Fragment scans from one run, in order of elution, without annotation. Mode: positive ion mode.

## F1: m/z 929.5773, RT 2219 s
33-100% | 651.282
8-33% | 591.261,652.285
0-8% | 447.821,592.264,609.272,644.856,650.276,652.007,799.604,887.572

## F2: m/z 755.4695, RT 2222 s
33-100% | 489.247,507.294
8-33% | 475.231,490.250,508.298,521.309
0-8% | 256.215,292.844,293.051,302.720,329.001,447.809,476.235,522.312,538.168,644.839,667.675,737.679

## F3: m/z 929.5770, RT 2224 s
33-100% | 651.281
8-33% | 591.261,652.285
0-8% | 592.265,609.270,650.276,650.554,652.006,799.599,887.565

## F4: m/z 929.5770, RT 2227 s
33-100% | 651.282
8-33% | 591.261,652.286
0-8% | 592.266,609.272,619.257,644.862,650.274,652.002,799.606

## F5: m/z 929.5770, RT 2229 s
33-100% | 651.282,652.285
8-33% | 591.261
0-8% | 592.264,609.272,610.276,619.253,650.274,652.008,652.915,653.292,799.606,887.566

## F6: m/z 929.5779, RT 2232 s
33-100% | 651.282
8-33% | 591.261,652.286
0-8% | 592.264,609.272,610.277,619.254,650.275,799.605,802.491,887.572

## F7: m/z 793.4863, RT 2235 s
33-100% | 489.247,491.262,545.309
8-33% | 490.250,492.266,543.294,546.312
0-8% | 293.106,329.019,389.789,403.184,447.830,511.289,544.298,613.532,617.511,632.436,644.878

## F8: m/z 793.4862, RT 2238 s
33-100% | 489.247,491.263,545.309
8-33% | 490.250,492.266,543.294,546.313
0-8% | 302.737,373.745,439.046,447.838,476.095,511.289,512.295,537.304,544.295,617.513,644.885

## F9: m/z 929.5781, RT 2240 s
33-100% | 651.282
8-33% | 591.261,652.286
0-8% | 592.265,609.270,619.252,644.900,650.276,799.609,802.489,887.566

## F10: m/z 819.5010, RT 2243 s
33-100% | 489.247,571.325
8-33% | 490.250,572.328
0-8% | 251.900,299.147,329.015,447.826,473.001,517.274,527.188,538.168,538.544,640.610,644.870,749.486,763.681,802.476

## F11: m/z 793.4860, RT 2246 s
33-100% | 489.247,545.309
8-33% | 490.250,491.263,543.294,546.313
0-8% | 256.196,256.232,256.243,293.081,366.660,480.965,492.266,511.289,537.301,617.514,644.847,769.162

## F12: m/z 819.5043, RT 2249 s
33-100% | 489.247,571.325
8-33% | 490.250,572.328
0-8% | 242.110,256.244,292.960,293.148,298.979,328.279,329.013,333.721,340.759,447.823,489.725,490.032,644.862,778.655

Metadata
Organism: Cladophora sp.
Acquired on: LTQ Orbitrap
Material: seaweed tissue extract
Extract: ethyl acetate
Dataset: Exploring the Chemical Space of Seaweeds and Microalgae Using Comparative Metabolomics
